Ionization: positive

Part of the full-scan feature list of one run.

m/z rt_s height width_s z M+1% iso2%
354.288 1055 5.7e1 5 - - -
626.563 1056 1.1e2 5 - - -
674.636 1056 8.6e1 4 - - -
470.389 1056 8.0e1 5 - - -
512.509 1056 7.2e1 9 - - -
717.565 1056 6.5e1 3 - - -
433.340 1056 6.0e1 3 - - -
708.513 1056 6.0e1 5 - - -
145.985 1056 4.5e1 3 - - -
190.987 1056 4.4e1 4 - - -
487.376 1056 1.3e2 8 - - -
658.617 1056 9.2e1 5 - - -
616.465 1056 7.1e1 4 - - -
399.303 1056 6.2e1 4 - - -
743.616 1056 5.7e1 3 - - -
718.705 1056 4.5e1 3 - - -
313.234 1057 1.1e2 39 - - -
446.332 1057 8.2e1 8 - - -
653.547 1057 7.8e1 3 - - -
678.681 1057 7.6e1 6 - - -
395.330 1057 7.2e1 5 - - -
359.235 1057 5.9e1 6 - - -
422.359 1057 5.9e1 6 - - -
611.625 1057 5.3e1 4 - - -
750.533 1057 4.6e1 10 - - -
259.148 1057 4.4e1 6 - - -
999.290 1057 3.7e1 4 - - -
519.448 1057 1.1e2 6 - - -
459.345 1057 1.1e2 11 - - -
554.553 1057 1.1e2 4 - - -
533.366 1057 1.0e2 3 - - -
425.369 1057 9.9e1 14 - - -
423.356 1057 8.2e1 6 - - -
575.415 1057 8.0e1 10 - - -
359.241 1057 6.1e1 5 - - -
751.521 1057 5.6e1 5 - - -
273.167 1058 1.3e2 34 - - -
464.409 1058 9.8e1 12 - - -
619.582 1058 9.3e1 3 - - -
704.683 1058 7.6e1 3 - - -
756.640 1058 7.0e1 7 - - -
402.293 1058 6.8e1 11 - - -
764.555 1058 6.3e1 6 - - -
568.469 1058 5.9e1 3 - - -
229.140 1058 4.6e1 3 - - -
503.337 1058 4.1e1 4 - - -
415.301 1058 1.1e2 53 - - -
429.317 1058 1.1e2 24 - - -
605.565 1058 1.1e2 4 - - -
749.554 1058 6.2e1 7 - - -
793.566 1058 4.7e1 3 - - -
327.251 1058 4.2e1 5 - - -
650.645 1059 1.2e2 12 - - -
660.619 1059 1.0e2 5 - - -
627.534 1059 9.6e1 17 - - -
476.404 1059 8.3e1 5 - - -
707.503 1059 7.2e1 16 - - -
577.406 1059 7.1e1 6 - - -
774.231 1059 5.9e1 6 - - -
583.603 1059 4.8e1 3 - - -
427.390 1059 4.6e1 12 - - -
624.618 1059 1.2e2 5 - - -
533.476 1059 1.1e2 6 - - -
698.612 1059 1.0e2 4 - - -
478.432 1059 9.9e1 6 - - -
712.619 1059 9.0e1 7 - - -
540.436 1059 8.5e1 7 - - -
781.192 1059 7.8e1 4 1 79 -
699.226 1059 7.0e1 5 - - -
772.247 1059 4.8e1 6 1 76 -
331.207 1059 3.8e1 8 - - -
463.395 1060 1.3e2 40 - - -
494.454 1060 1.2e2 23 - - -
646.610 1060 1.2e2 7 - - -
443.332 1060 1.2e2 15 - - -
569.475 1060 1.0e2 9 - - -
461.383 1060 9.7e1 5 - - -
685.583 1060 9.0e1 4 - - -
673.545 1060 8.9e1 4 - - -
407.336 1060 8.4e1 7 - - -
581.581 1060 8.0e1 5 - - -
663.468 1060 7.4e1 4 - - -
567.463 1060 7.1e1 4 - - -
436.379 1060 6.7e1 5 - - -
667.559 1060 6.4e1 8 - - -
733.543 1060 6.1e1 3 - - -
430.325 1060 4.6e1 8 - - -
690.674 1060 8.8e1 7 - - -
688.659 1060 8.4e1 8 - - -
705.554 1060 8.2e1 3 - - -
511.490 1060 8.2e1 20 - - -
437.372 1060 8.1e1 6 - - -
672.626 1060 8.0e1 5 - - -
488.399 1060 6.6e1 4 - - -
649.642 1060 6.5e1 4 - - -
448.379 1060 6.3e1 13 - - -
500.410 1060 5.4e1 5 - - -
383.335 1060 4.3e1 5 - - -
758.592 1060 4.3e1 2 - - -
483.419 1061 1.3e2 6 - - -
492.439 1061 1.0e2 22 - - -
728.600 1061 9.8e1 4 - - -
495.454 1061 9.5e1 3 - - -
408.354 1061 9.1e1 9 - - -
533.366 1061 9.0e1 3 - - -
649.523 1061 7.1e1 6 - - -
710.604 1061 6.5e1 5 - - -
420.340 1061 6.3e1 8 - - -
383.329 1061 5.6e1 11 - - -
749.529 1061 4.4e1 3 - - -
816.644 1061 3.8e1 4 - - -
540.541 1061 1.1e2 35 - - -
539.524 1061 8.6e1 12 - - -
689.536 1061 8.5e1 4 - - -
395.337 1061 7.6e1 10 - - -
652.666 1061 7.5e1 3 - - -
760.593 1061 5.5e1 8 - - -
537.501 1062 1.3e2 9 - - -
630.584 1062 1.2e2 11 1 64 -
530.448 1062 1.0e2 7 - - -
664.656 1062 1.0e2 3 - - -
526.533 1062 9.6e1 9 - - -
434.370 1062 5.9e1 8 - - -
457.343 1062 5.7e1 16 - - -
402.296 1062 5.7e1 4 - - -
786.639 1062 4.7e1 2 - - -
642.572 1062 1.3e2 9 - - -
491.425 1062 1.3e2 30 - - -
546.486 1062 1.2e2 13 - - -
660.635 1062 1.1e2 8 - - -
466.420 1062 1.1e2 10 - - -
687.584 1062 9.3e1 7 - - -
380.330 1062 8.6e1 7 - - -
581.487 1062 8.2e1 5 - - -
610.184 1062 7.4e1 18 - - -
417.316 1062 7.0e1 9 - - -
583.597 1062 4.5e1 5 - - -
784.677 1062 4.4e1 7 - - -
523.489 1063 1.3e2 5 - - -
475.393 1063 1.3e2 16 - - -
452.396 1063 1.1e2 6 - - -
486.394 1063 6.9e1 5 - - -
700.225 1063 6.4e1 7 1 60 -
381.326 1063 5.7e1 14 - - -
565.536 1063 1.3e2 6 - - -
624.632 1063 1.3e2 8 - - -
642.557 1063 1.2e2 6 - - -
527.434 1063 1.2e2 7 - - -
449.379 1063 1.0e2 11 - - -
716.568 1063 8.0e1 8 - - -
678.683 1063 7.4e1 5 - - -
747.568 1063 7.2e1 7 - - -
688.673 1063 6.8e1 7 - - -
511.399 1063 6.5e1 5 - - -
770.627 1063 5.0e1 4 - - -
385.295 1063 4.8e1 5 - - -
432.336 1063 4.4e1 8 - - -
465.408 1064 1.3e2 6 - - -
493.442 1064 1.3e2 24 - - -
685.568 1064 1.2e2 3 - - -
447.358 1064 1.0e2 10 - - -
516.435 1064 1.0e2 11 - - -
647.593 1064 9.3e1 5 - - -
380.326 1064 9.1e1 12 - - -
744.597 1064 7.7e1 6 1 73 -
651.640 1064 7.3e1 4 - - -
612.181 1064 4.3e1 5 - - -
549.352 1064 4.0e1 6 - - -
610.614 1064 1.3e2 13 - - -
520.468 1064 1.3e2 11 - - -
684.595 1064 1.2e2 10 - - -
599.512 1064 1.1e2 11 - - -
558.487 1064 1.1e2 6 - - -
698.595 1064 1.0e2 4 - - -
368.302 1064 7.1e1 4 - - -
457.352 1064 6.6e1 5 - - -
553.439 1064 6.5e1 3 - - -
719.549 1064 6.4e1 4 - - -
394.334 1064 6.3e1 4 - - -
611.626 1064 5.6e1 3 - - -
708.500 1064 4.2e1 6 - - -
505.440 1065 1.3e2 21 - - -
593.561 1065 1.3e2 4 - - -
568.573 1065 1.2e2 13 - - -
419.333 1065 1.2e2 8 - - -
506.448 1065 1.2e2 3 - - -
633.585 1065 1.2e2 6 - - -
459.351 1065 1.1e2 8 - - -
641.551 1065 1.1e2 6 - - -
453.408 1065 1.1e2 6 - - -
504.440 1065 1.0e2 7 - - -
621.604 1065 1.0e2 7 - - -
657.568 1065 9.5e1 5 - - -
437.378 1065 8.9e1 9 - - -
446.331 1065 6.6e1 4 - - -
474.382 1065 6.3e1 4 - - -
724.641 1065 5.3e1 4 - - -
738.645 1065 5.2e1 4 - - -
625.643 1065 4.8e1 5 - - -
354.292 1065 4.7e1 4 - - -
795.553 1065 4.0e1 4 - - -
597.510 1065 1.3e2 6 - - -
487.385 1065 1.3e2 10 - - -
545.472 1065 1.3e2 15 - - -
477.414 1065 1.2e2 7 - - -
463.397 1065 1.2e2 7 - - -
577.538 1065 1.2e2 5 - - -
495.450 1065 1.1e2 5 - - -
481.438 1065 1.1e2 13 - - -
407.334 1065 1.0e2 7 - - -
583.493 1065 1.0e2 11 - - -
429.320 1065 1.0e2 5 - - -
467.421 1065 1.0e2 7 - - -
555.454 1065 9.2e1 6 - - -
409.350 1065 9.0e1 27 - - -
623.619 1065 8.6e1 5 - - -
511.496 1065 8.3e1 4 - - -
671.578 1065 8.2e1 4 - - -
689.524 1065 7.0e1 4 - - -
229.140 1065 5.1e1 6 - - -
195.123 1065 4.4e1 7 - - -
532.359 1065 3.9e1 4 - - -
679.448 1065 3.7e1 4 - - -
527.426 1066 1.3e2 6 - - -
475.396 1066 1.3e2 4 - - -
438.387 1066 1.3e2 7 - - -
619.579 1066 1.3e2 2 - - -
479.427 1066 1.3e2 40 - - -
461.377 1066 1.2e2 7 - - -
591.551 1066 1.2e2 6 - - -
559.485 1066 1.1e2 9 - - -
701.564 1066 1.1e2 3 - - -
518.455 1066 1.1e2 8 - - -
499.401 1066 1.1e2 24 - - -
554.556 1066 1.1e2 4 - - -
650.649 1066 1.1e2 5 - - -
490.420 1066 1.0e2 11 - - -
397.341 1066 9.3e1 19 - - -
423.351 1066 8.8e1 9 - - -
435.363 1066 8.4e1 21 - - -
502.418 1066 8.0e1 19 - - -
533.371 1066 7.9e1 3 - - -
215.124 1066 6.6e1 5 - - -
462.396 1066 6.4e1 4 - - -
523.856 1066 3.8e1 4 - - -
327.254 1066 3.7e1 4 - - -
509.469 1066 1.3e2 19 - - -
547.490 1066 1.2e2 6 - - -
670.592 1066 1.2e2 14 - - -
565.534 1066 1.1e2 2 - - -
644.598 1066 1.1e2 9 - - -
421.348 1066 1.0e2 17 - - -
439.390 1066 9.8e1 20 - - -
616.467 1066 9.6e1 7 - - -
746.583 1066 9.1e1 4 - - -
431.329 1066 7.8e1 4 - - -
669.569 1066 7.4e1 5 - - -
711.609 1066 7.4e1 3 - - -
471.368 1066 7.3e1 5 - - -
666.564 1066 6.9e1 5 - - -
432.345 1066 4.9e1 8 - - -
291.250 1066 4.8e1 6 - - -
451.392 1067 1.2e2 33 - - -
515.427 1067 1.2e2 8 - - -
569.485 1067 1.1e2 6 - - -
478.425 1067 1.1e2 5 - - -
698.607 1067 1.0e2 4 - - -
476.409 1067 8.9e1 8 - - -
379.303 1067 8.3e1 7 - - -
393.315 1067 6.9e1 11 - - -
422.365 1067 6.8e1 7 - - -
498.496 1067 6.8e1 13 - - -
610.189 1067 6.3e1 4 - - -
611.191 1067 4.9e1 8 - - -
217.104 1068 1.1e2 20 - - -
595.593 1068 8.2e1 8 - - -
731.577 1068 6.1e1 7 - - -
746.570 1068 1.2e2 18 - - -
445.791 1069 1.1e2 4 - - -
104.010 1069 1.1e2 2 - - -
462.828 1069 8.3e1 3 - - -
314.885 1070 1.1e2 4 - - -
145.925 1070 1.3e2 4 - - -
137.970 1070 7.2e1 7 - - -
284.835 1071 1.2e2 4 - - -
293.859 1071 9.0e1 5 - - -
301.889 1072 6.6e1 6 - - -
300.895 1072 1.2e2 8 - - -
130.009 1072 1.1e2 11 - - -
199.984 1072 7.5e1 7 - - -
110.521 1072 7.3e1 13 - - -
253.841 1072 4.6e1 7 - - -
171.990 1073 1.1e2 3 - - -
270.887 1073 7.9e1 10 - - -
158.005 1073 1.3e2 12 - - -
271.885 1073 8.0e1 2 - - -
139.964 1073 7.3e1 2 - - -
145.930 1073 6.7e1 6 - - -
330.878 1073 5.0e1 4 - - -
406.776 1073 5.0e1 3 - - -
303.882 1074 1.3e2 10 - - -
307.877 1074 5.7e1 5 - - -
163.993 1074 5.0e1 6 - - -
153.004 1074 4.9e1 4 - - -
199.989 1074 4.8e1 7 - - -
176.972 1074 4.5e1 7 - - -
124.958 1074 3.9e1 12 - - -
304.884 1074 1.0e2 3 - - -
275.885 1074 9.7e1 5 - - -
298.877 1074 4.1e1 4 - - -
277.864 1075 7.5e1 11 - - -
126.964 1075 6.0e1 9 - - -
305.881 1075 5.7e1 5 - - -
256.890 1075 5.6e1 4 - - -
371.795 1075 4.3e1 5 - - -
279.863 1075 4.1e1 6 - - -
297.880 1075 1.2e2 4 - - -
361.786 1075 3.9e1 4 - - -
512.819 1076 3.8e1 7 - - -
453.780 1076 7.5e1 3 - - -
190.982 1076 6.8e1 5 - - -
169.979 1077 1.1e2 14 - - -
142.963 1077 1.4e2 19 - - -
275.889 1077 9.0e1 12 - - -
112.961 1077 6.3e1 16 - - -
247.944 1077 6.3e1 15 - - -
271.889 1077 5.9e1 4 - - -
129.957 1077 3.8e1 12 - - -
297.884 1078 1.1e2 5 - - -
147.970 1078 9.6e1 14 - - -
276.892 1078 6.3e1 9 - - -
140.959 1078 5.6e1 5 - - -
494.808 1078 4.2e1 6 - - -
114.968 1079 1.3e2 12 - - -
408.786 1079 1.3e2 16 - - -
143.963 1079 6.4e1 9 - - -
480.719 1079 6.2e1 8 - - -
363.789 1079 1.3e2 16 - - -
129.960 1079 3.8e1 8 - - -
138.995 1080 4.4e1 6 - - -
131.972 1080 3.8e1 6 - - -
259.889 1080 1.0e2 6 - - -
171.995 1080 9.0e1 7 - - -
276.895 1080 6.3e1 14 - - -
102.014 1080 4.8e1 20 - - -
180.990 1080 4.0e1 15 - - -
304.893 1081 8.0e1 5 - - -
262.863 1081 4.4e1 7 - - -
200.999 1081 4.0e1 8 - - -
260.880 1082 5.1e1 12 - - -
318.794 1083 6.4e1 13 - - -
156.969 1083 5.3e1 10 - - -
171.993 1084 8.1e1 6 - - -
143.964 1084 6.1e1 4 - - -
184.988 1084 5.0e1 2 1 17 -
244.868 1084 4.5e1 11 - - -
114.967 1084 1.1e2 12 - - -
259.892 1084 1.0e2 8 - - -
285.889 1084 5.0e1 5 - - -
244.871 1085 4.0e1 4 - - -
254.862 1088 4.4e1 7 - - -
303.886 1089 3.7e1 8 - - -
145.931 1091 4.8e1 12 - - -
142.963 1098 6.1e1 20 - - -
182.978 1099 7.2e1 8 - - -
114.966 1101 4.5e1 9 - - -
145.930 1107 4.8e1 6 - - -
146.940 1108 3.8e1 7 - - -
246.864 1112 5.4e1 14 - - -
145.934 1116 5.4e1 11 - - -
146.938 1124 5.3e1 21 - - -
145.929 1124 4.5e1 9 - - -
143.961 1126 4.9e1 7 - - -
143.958 1132 4.6e1 4 - - -
146.939 1134 5.5e1 8 - - -
146.938 1139 4.4e1 17 - - -
145.931 1144 5.6e1 11 - - -
146.939 1157 4.2e1 13 - - -
